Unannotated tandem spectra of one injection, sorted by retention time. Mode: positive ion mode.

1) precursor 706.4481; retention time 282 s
129.1015 | 21
133.0851 | 26
136.0760 | 25
137.0565 | 28
156.0740 | 23
179.1041 | 22
180.1018 | 79
181.0848 | 31
195.0999 | 22
209.0767 | 39
229.1543 | 33
281.1280 | 44
283.1154 | 26
287.1357 | 22
299.1404 | 73
303.1650 | 31
311.1421 | 29
327.1752 | 21
329.1542 | 23
343.1685 | 25
365.1905 | 21
398.1887 | 26
399.1914 | 24
567.2593 | 26
585.2670 | 39
586.2766 | 26
704.3080 | 22
706.4473 | 1000

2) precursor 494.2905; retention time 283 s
396.3241 | 474
397.3268 | 138
414.3342 | 1000
415.3374 | 319
416.3399 | 43
494.2893 | 124

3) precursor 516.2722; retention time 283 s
123.0419 | 13
181.0830 | 16
396.3246 | 326
397.3263 | 99
516.2719 | 1000

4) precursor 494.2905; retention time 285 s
396.3237 | 511
397.3278 | 100
414.3336 | 1000
415.3374 | 348
416.3401 | 48
494.2885 | 123

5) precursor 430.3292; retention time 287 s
107.0856 | 70
114.0649 | 98
123.0412 | 116
123.0786 | 109
128.0703 | 170
131.0861 | 89
135.0802 | 70
137.0944 | 59
143.0871 | 58
145.0996 | 121
147.0795 | 59
161.1330 | 66
166.0863 | 60
171.1156 | 108
175.1097 | 65
179.1018 | 63
180.1017 | 121
185.1312 | 87
191.1081 | 77
209.0779 | 86
223.0923 | 105
271.2035 | 62
273.2168 | 91
283.1106 | 61
304.1201 | 102
428.2273 | 80
428.3100 | 103
430.3279 | 1000

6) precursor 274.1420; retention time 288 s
105.0691 | 57
115.0535 | 177
123.0433 | 219
133.0638 | 188
143.0483 | 152
147.0429 | 250
151.0985 | 91
152.1054 | 77
161.0581 | 241
171.0434 | 169
189.0532 | 1000
190.0567 | 118
274.1417 | 176

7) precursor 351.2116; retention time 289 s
97.0645 | 37
106.0698 | 26
107.0864 | 50
109.1034 | 32
123.0405 | 28
123.0804 | 55
124.0752 | 45
135.0799 | 28
138.0411 | 26
150.1374 | 29
157.0999 | 26
164.1116 | 34
175.0239 | 29
180.0990 | 85
181.1028 | 39
193.0820 | 26
209.1317 | 39
223.0905 | 28
233.1194 | 31
259.1075 | 29
273.1216 | 52
291.1147 | 41
295.1143 | 29
295.1481 | 33
333.2087 | 31
349.1609 | 66
349.1978 | 71
351.2127 | 1000

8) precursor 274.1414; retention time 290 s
105.0686 | 67
115.0535 | 274
123.0427 | 292
133.0639 | 207
143.0477 | 214
147.0435 | 277
151.0982 | 105
152.1056 | 102
161.0579 | 364
171.0423 | 188
189.0530 | 1000
190.0567 | 96
274.1415 | 155

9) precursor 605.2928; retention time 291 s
123.0410 | 107
124.0749 | 74
137.0563 | 56
166.0851 | 57
180.1003 | 1000
181.1029 | 83
197.0753 | 67
199.1799 | 78
209.0754 | 96
211.0927 | 56
253.1014 | 61
255.1168 | 75
267.1208 | 58
287.1338 | 57
299.1399 | 106
301.1533 | 281
302.1565 | 69
303.1679 | 535
304.1704 | 70
315.1324 | 104
317.1477 | 338
318.1483 | 80
325.1632 | 66
463.2072 | 75
464.2094 | 144
478.1441 | 72
482.2253 | 90
605.2975 | 68

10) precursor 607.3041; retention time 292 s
124.0743 | 66
180.1003 | 1000
181.1036 | 95
301.1503 | 78
303.1668 | 526
304.1693 | 102
317.1450 | 62
482.2238 | 41

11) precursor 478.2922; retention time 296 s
380.3263 | 1000
381.3292 | 329
382.3333 | 45
398.3366 | 344
399.3395 | 117
478.2919 | 291

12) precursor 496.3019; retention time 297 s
147.1123 | 42
161.1297 | 118
166.0841 | 44
180.1001 | 135
204.0625 | 87
237.1089 | 48
255.2069 | 96
267.1169 | 53
353.1749 | 133
380.3260 | 1000
381.3293 | 142
398.3370 | 753
399.3397 | 251
416.3470 | 342
417.3490 | 118
496.3035 | 600

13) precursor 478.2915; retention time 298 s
380.3255 | 1000
381.3284 | 324
382.3383 | 78
398.3357 | 317
399.3385 | 106
478.2906 | 277

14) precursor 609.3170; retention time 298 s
124.0752 | 47
180.0993 | 1000
181.1017 | 121
182.0776 | 46
301.1503 | 102
303.1658 | 378
304.1710 | 87
484.2370 | 61

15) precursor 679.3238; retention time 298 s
124.0747 | 164
166.0843 | 127
192.0994 | 1000
193.1035 | 267
204.0991 | 269
209.0751 | 90
220.0951 | 79
264.0850 | 195
266.1009 | 158
267.1126 | 77
291.1631 | 139
301.1506 | 656
302.1566 | 117
317.1804 | 244
327.1612 | 135
343.1610 | 241
344.1614 | 85
357.1687 | 89
367.1607 | 131
385.1691 | 75
389.1618 | 279
429.1584 | 195
430.1726 | 96
492.2407 | 508
493.2455 | 139
536.2318 | 82
554.2385 | 206
677.3167 | 99

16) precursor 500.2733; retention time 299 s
97.0639 | 53
123.0385 | 46
123.0791 | 48
131.0861 | 48
133.0934 | 46
137.0571 | 44
181.0813 | 73
195.0932 | 46
197.0751 | 66
209.0802 | 56
211.0900 | 53
223.0894 | 90
235.1250 | 68
237.1067 | 94
253.1393 | 87
261.1057 | 483
262.1097 | 46
267.1194 | 69
311.1451 | 67
343.1562 | 57
380.3265 | 769
381.3290 | 208
382.3423 | 64
399.3409 | 53
497.2572 | 46
497.3139 | 45
498.2996 | 55
500.2729 | 1000

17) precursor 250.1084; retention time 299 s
91.0543 | 46
107.0837 | 49
134.0442 | 486
152.0563 | 77
165.0218 | 209
166.0283 | 47
182.0462 | 1000
183.0489 | 85
194.0490 | 47
206.0581 | 56
234.0550 | 65

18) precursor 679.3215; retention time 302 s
166.0841 | 75
192.0987 | 1000
193.1021 | 128
204.0978 | 71
220.0923 | 122
248.0887 | 69
264.0820 | 218
266.0967 | 152
291.1651 | 53
301.1495 | 508
302.1521 | 94
317.1799 | 196
318.1856 | 55
327.1658 | 67
343.1593 | 308
344.1633 | 54
357.1729 | 73
367.1591 | 118
389.1628 | 230
390.1688 | 77
411.1484 | 70
429.1596 | 119
430.1601 | 65
492.2413 | 80
518.2225 | 66
536.2374 | 52
554.2419 | 147
591.3071 | 65

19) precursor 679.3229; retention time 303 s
124.0738 | 62
166.0842 | 77
192.0989 | 1000
193.1013 | 108
204.0984 | 85
220.0935 | 111
248.0903 | 63
264.0823 | 207
265.0861 | 60
266.0963 | 119
301.1505 | 479
302.1527 | 77
317.1812 | 193
318.1855 | 70
327.1644 | 66
343.1606 | 275
344.1623 | 98
357.1762 | 105
367.1622 | 115
385.1726 | 60
389.1627 | 210
411.1509 | 62
429.1597 | 139
430.1658 | 86
492.2412 | 98
518.2200 | 67
554.2414 | 147
591.3088 | 63

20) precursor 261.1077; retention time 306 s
84.0811 | 70
91.0583 | 67
93.0710 | 66
105.0706 | 109
107.0846 | 79
109.0650 | 133
110.0691 | 83
117.0690 | 57
121.0977 | 56
123.0802 | 103
131.0851 | 86
135.0801 | 82
139.0058 | 76
147.0782 | 84
152.9974 | 58
157.0179 | 82
161.1319 | 80
163.1115 | 58
167.0656 | 82
168.0715 | 70
173.0969 | 76
175.0264 | 78
187.1098 | 58
189.0507 | 82
203.0289 | 66
215.0539 | 66
223.0641 | 57
261.1078 | 1000

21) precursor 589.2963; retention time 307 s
299.1370 | 74
333.1806 | 49
343.1629 | 46
346.1888 | 122
348.2057 | 205
349.2078 | 56
392.1945 | 114
405.2018 | 70
406.2087 | 172
407.2133 | 54
421.2327 | 208
422.2369 | 70
447.2126 | 81
462.1973 | 43
464.2144 | 1000
465.2209 | 844
466.2272 | 402
467.2322 | 96
589.2959 | 272

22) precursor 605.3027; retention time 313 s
123.0435 | 112
123.0830 | 75
124.0786 | 94
133.0871 | 110
148.0776 | 70
166.0880 | 498
180.1032 | 1000
181.1079 | 108
197.0793 | 76
211.0956 | 81
255.1188 | 60
267.1224 | 65
273.1634 | 105
285.1272 | 115
287.1418 | 240
291.1736 | 134
299.1422 | 154
301.1539 | 100
303.1375 | 102
303.1749 | 466
304.1731 | 70
305.1514 | 247
345.1475 | 61
452.2199 | 153
462.2110 | 83
480.2183 | 317
481.2162 | 141
587.2887 | 181

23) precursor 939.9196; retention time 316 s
70.0674 | 181
86.0985 | 277
116.0727 | 1000
117.0752 | 166
131.0837 | 84
136.0776 | 183
187.1448 | 185
229.1590 | 365
237.1262 | 981
238.1291 | 195
239.1406 | 77
265.1207 | 233
272.1665 | 91
283.1242 | 96
299.1434 | 447
352.1584 | 82
412.2929 | 226
413.2951 | 99
430.2991 | 123
475.1779 | 444
476.1758 | 86
477.2480 | 82
479.2689 | 94
488.3114 | 81
503.2550 | 80
504.2825 | 77
532.2878 | 77
548.2800 | 77

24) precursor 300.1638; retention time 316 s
112.0779 | 62
131.0513 | 113
138.0935 | 47
141.0722 | 550
142.0748 | 44
149.0630 | 70
164.1095 | 47
169.0672 | 1000
170.0707 | 106
173.0621 | 55
187.0781 | 193
197.0629 | 237
215.0739 | 286
243.1538 | 105

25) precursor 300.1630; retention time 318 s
103.0555 | 73
112.0771 | 181
123.0459 | 72
124.0767 | 44
131.0514 | 116
138.0921 | 56
141.0716 | 556
142.0750 | 78
149.0621 | 69
164.1103 | 60
169.0670 | 1000
170.0712 | 79
173.0624 | 54
187.0782 | 161
197.0619 | 300
215.0727 | 290
215.1224 | 55
216.0772 | 57
243.1516 | 190

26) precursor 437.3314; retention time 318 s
95.0871 | 182
105.0717 | 173
107.0871 | 170
119.0873 | 232
121.1028 | 196
133.1041 | 219
143.0882 | 216
145.1024 | 303
147.1196 | 254
159.1199 | 260
171.1196 | 173
173.1337 | 184
175.1489 | 204
185.1345 | 181
199.1511 | 287
203.1482 | 200
213.1662 | 1000
215.1465 | 172
231.1783 | 347
239.1838 | 235
241.1994 | 270
251.1818 | 251
347.2753 | 288
365.2879 | 912
366.2902 | 164
383.2988 | 437
384.3006 | 165
401.3077 | 303

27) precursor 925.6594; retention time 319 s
70.0659 | 107
74.0613 | 42
86.0979 | 254
101.0722 | 47
116.0719 | 890
117.0757 | 48
129.1039 | 48
136.0774 | 237
143.1198 | 136
147.1139 | 85
173.1314 | 48
174.0942 | 42
187.1460 | 138
192.1043 | 65
193.0997 | 78
201.1269 | 51
215.1431 | 56
229.1576 | 269
230.1610 | 55
237.1266 | 1000
238.1302 | 126
260.1998 | 58
265.1223 | 191
352.1516 | 44
398.3450 | 48
922.0167 | 133
923.0205 | 47

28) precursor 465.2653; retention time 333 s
93.0667 | 143
97.0606 | 131
105.0668 | 237
109.0616 | 162
121.0598 | 133
123.0754 | 189
133.0961 | 210
145.0964 | 188
147.1100 | 139
157.0958 | 160
159.1135 | 170
161.0895 | 167
161.1250 | 156
163.0689 | 171
169.0943 | 178
177.0853 | 121
179.0600 | 142
183.1091 | 216
187.1427 | 123
191.0965 | 162
225.1007 | 130
235.1165 | 157
261.1365 | 187
269.1804 | 171
405.2076 | 119
462.2390 | 126
463.2505 | 391
465.2662 | 1000

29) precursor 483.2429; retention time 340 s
109.0990 | 41
162.1091 | 1000
163.1117 | 135
253.1395 | 50
267.1155 | 59
322.1409 | 50
424.1699 | 150
481.2605 | 45

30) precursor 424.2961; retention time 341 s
107.0834 | 48
147.1138 | 57
159.1122 | 64
199.1432 | 49
213.1592 | 75
245.1479 | 65
247.1630 | 45
337.2475 | 54
355.2551 | 1000
356.2589 | 152
371.2494 | 104
373.2640 | 78

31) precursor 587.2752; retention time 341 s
123.0383 | 215
123.0774 | 147
137.0550 | 103
179.0644 | 96
180.0991 | 291
181.0792 | 268
183.0587 | 96
193.0807 | 134
195.0940 | 135
197.0724 | 282
209.0742 | 149
223.0893 | 138
255.1145 | 115
267.1144 | 147
269.1279 | 110
299.1338 | 1000
300.1363 | 108
301.1485 | 196
311.1389 | 125
329.1467 | 140
343.1606 | 211
355.2576 | 193
431.2650 | 223
464.2087 | 167
465.2440 | 107
466.2210 | 97
585.2888 | 103
587.2720 | 696

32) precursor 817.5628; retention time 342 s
337.2451 | 48
355.2555 | 1000
356.2585 | 282
373.2654 | 556
374.2685 | 160

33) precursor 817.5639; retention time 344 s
97.0644 | 49
123.0406 | 52
181.0803 | 63
197.0730 | 53
209.0736 | 60
237.1044 | 48
245.1504 | 44
251.1228 | 45
253.0999 | 49
255.1162 | 55
295.1460 | 49
337.2461 | 42
355.2556 | 1000
356.2588 | 269
357.2663 | 50
371.2488 | 87
373.2664 | 675
374.2673 | 148
439.2198 | 42

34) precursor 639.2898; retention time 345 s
123.0397 | 109
123.0781 | 82
137.0553 | 100
181.0796 | 101
197.0773 | 90
223.0919 | 99
301.1474 | 741
302.1520 | 154
303.1296 | 153
323.1338 | 86
328.1354 | 145
329.1437 | 322
345.1365 | 89
355.2605 | 104
367.1603 | 101
369.1811 | 74
371.1529 | 115
381.1756 | 79
401.1636 | 135
413.1583 | 176
429.1575 | 1000
430.1636 | 298
431.1713 | 803
432.1775 | 85
516.2244 | 620
517.2253 | 244
636.1472 | 112
639.2869 | 356

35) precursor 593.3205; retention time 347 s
124.0741 | 49
180.0982 | 1000
181.1013 | 119
301.1499 | 62
303.1644 | 549
304.1675 | 111
343.1585 | 164
344.1649 | 78
468.2411 | 79

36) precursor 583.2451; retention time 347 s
95.0852 | 135
121.0617 | 108
123.0383 | 231
123.0779 | 139
137.0565 | 135
162.1090 | 131
163.0695 | 125
177.0843 | 156
180.0964 | 138
181.0806 | 231
193.0807 | 121
195.0942 | 105
209.0753 | 224
237.1036 | 150
265.1003 | 104
267.1133 | 145
269.1297 | 103
293.1295 | 97
295.1106 | 227
295.1449 | 129
297.1183 | 1000
298.1193 | 194
299.1318 | 215
309.1204 | 104
323.1395 | 146
335.1692 | 98
581.3426 | 103
583.2451 | 746

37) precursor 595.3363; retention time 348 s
124.0738 | 52
180.0984 | 1000
181.1019 | 117
303.1639 | 445
304.1678 | 83
343.1588 | 71
344.1659 | 56
468.2389 | 60

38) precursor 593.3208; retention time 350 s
124.0733 | 59
180.0985 | 1000
181.1018 | 113
303.1641 | 480
304.1675 | 98
343.1584 | 117
344.1653 | 84
468.2397 | 82

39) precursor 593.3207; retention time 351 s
124.0739 | 68
180.0983 | 1000
181.1013 | 114
303.1640 | 508
304.1673 | 104
343.1595 | 132
344.1648 | 96
468.2412 | 88

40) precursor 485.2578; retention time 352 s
109.0994 | 89
121.0986 | 90
123.0400 | 231
123.0780 | 71
133.0984 | 130
137.0549 | 73
139.0043 | 71
139.0720 | 77
145.0977 | 119
161.1296 | 96
162.1088 | 1000
163.0700 | 67
163.1106 | 155
179.0631 | 92
181.0815 | 140
191.1022 | 160
193.0814 | 72
195.0944 | 103
209.0757 | 105
209.1143 | 68
253.1321 | 77
255.1165 | 73
267.1158 | 96
277.1431 | 71
295.1462 | 91
426.1899 | 137
483.2463 | 119
485.2564 | 84

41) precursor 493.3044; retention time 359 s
95.0830 | 140
107.0838 | 255
109.0636 | 134
119.0849 | 125
121.0992 | 176
123.0396 | 129
123.0787 | 186
131.0836 | 172
133.0978 | 163
135.0786 | 181
145.0997 | 171
147.1137 | 149
157.0963 | 164
159.1157 | 226
165.0877 | 163
169.0964 | 134
173.1284 | 147
179.1031 | 159
195.1071 | 125
203.1382 | 128
205.1547 | 150
219.1328 | 163
231.1322 | 127
251.1199 | 180
253.1335 | 126
267.1143 | 154
491.2882 | 1000
493.3016 | 688

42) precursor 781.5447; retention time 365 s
319.2364 | 48
337.2454 | 258
338.2496 | 82
355.2562 | 1000
356.2594 | 261
357.2665 | 63
373.2665 | 850
374.2699 | 216
391.2773 | 259
392.2798 | 63

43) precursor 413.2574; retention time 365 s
95.0841 | 120
105.0674 | 143
107.0831 | 222
119.0836 | 110
121.0993 | 241
123.0414 | 183
123.0783 | 152
125.0560 | 137
131.0816 | 105
145.0981 | 119
147.1145 | 137
149.1301 | 98
151.0732 | 100
157.0994 | 103
159.1138 | 173
161.1279 | 139
177.0870 | 122
193.0816 | 108
209.0763 | 282
211.1436 | 129
213.1614 | 105
223.0882 | 173
251.1219 | 105
255.1188 | 113
355.2599 | 238
411.2112 | 144
411.2553 | 128
413.2576 | 1000

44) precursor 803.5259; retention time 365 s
123.0388 | 72
137.0547 | 54
197.0753 | 75
209.0737 | 56
283.1105 | 44
355.2577 | 114
373.2672 | 85
374.2723 | 43
391.2773 | 42
411.2455 | 108
412.2439 | 52
413.1754 | 49
413.2578 | 1000
414.2611 | 253
415.1887 | 58
415.2722 | 189
416.2786 | 57

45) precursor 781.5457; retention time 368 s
309.2522 | 595
310.2557 | 160
337.2468 | 194
338.2496 | 55
355.2568 | 881
356.2602 | 228
373.2668 | 1000
374.2698 | 282
391.2767 | 420
392.2804 | 113

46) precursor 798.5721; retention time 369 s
309.2521 | 87
337.2464 | 43
355.2560 | 184
356.2603 | 59
373.2666 | 401
374.2706 | 84
391.2767 | 454
392.2790 | 117
413.2588 | 1000
414.2629 | 80
431.2693 | 40

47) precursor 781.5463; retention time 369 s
123.0403 | 48
197.0745 | 41
245.1499 | 42
255.1182 | 47
309.2517 | 700
310.2574 | 163
327.2641 | 45
337.2462 | 266
338.2516 | 74
355.2569 | 1000
356.2594 | 227
357.2607 | 49
373.2674 | 966
374.2697 | 265
391.2766 | 387
392.2806 | 94

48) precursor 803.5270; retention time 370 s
223.0908 | 49
411.2423 | 107
413.1693 | 41
413.2592 | 1000
414.2613 | 287
415.1857 | 47
415.2611 | 59

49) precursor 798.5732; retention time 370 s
123.0787 | 98
137.0559 | 90
179.0668 | 78
193.0806 | 78
197.0726 | 99
209.0757 | 72
223.0896 | 150
251.1234 | 78
255.1149 | 68
267.1149 | 99
295.1469 | 92
311.1378 | 84
355.2557 | 150
367.1682 | 69
371.2474 | 189
373.2653 | 166
374.2743 | 88
389.2656 | 169
391.2764 | 332
392.2784 | 149
409.1708 | 126
411.2437 | 955
412.2477 | 254
413.2585 | 1000
414.2648 | 105
455.2114 | 68
457.1966 | 87
795.3781 | 130

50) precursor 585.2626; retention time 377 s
123.0396 | 227
123.0769 | 77
137.0564 | 89
162.0512 | 96
179.1001 | 77
181.0808 | 152
195.0990 | 73
197.0780 | 112
209.0779 | 96
211.0901 | 78
223.0907 | 98
225.1034 | 67
226.1028 | 59
237.1050 | 147
238.1057 | 140
239.1169 | 84
241.1267 | 58
253.1290 | 1000
254.1341 | 302
267.1172 | 117
295.1448 | 70
311.1429 | 78
339.1345 | 76
345.1395 | 643
346.1408 | 189
583.2554 | 101
583.3233 | 64
585.2592 | 105

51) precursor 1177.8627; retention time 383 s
357.2730 | 1000
358.2763 | 288
359.2783 | 41
375.2835 | 105

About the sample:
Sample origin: Homo sapiens
Acquired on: maXis
Study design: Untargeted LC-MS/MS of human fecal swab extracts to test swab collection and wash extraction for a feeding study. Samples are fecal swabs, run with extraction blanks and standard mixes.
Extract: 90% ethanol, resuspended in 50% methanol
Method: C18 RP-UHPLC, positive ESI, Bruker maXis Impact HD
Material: feces (swab extract)
Title: feeding study
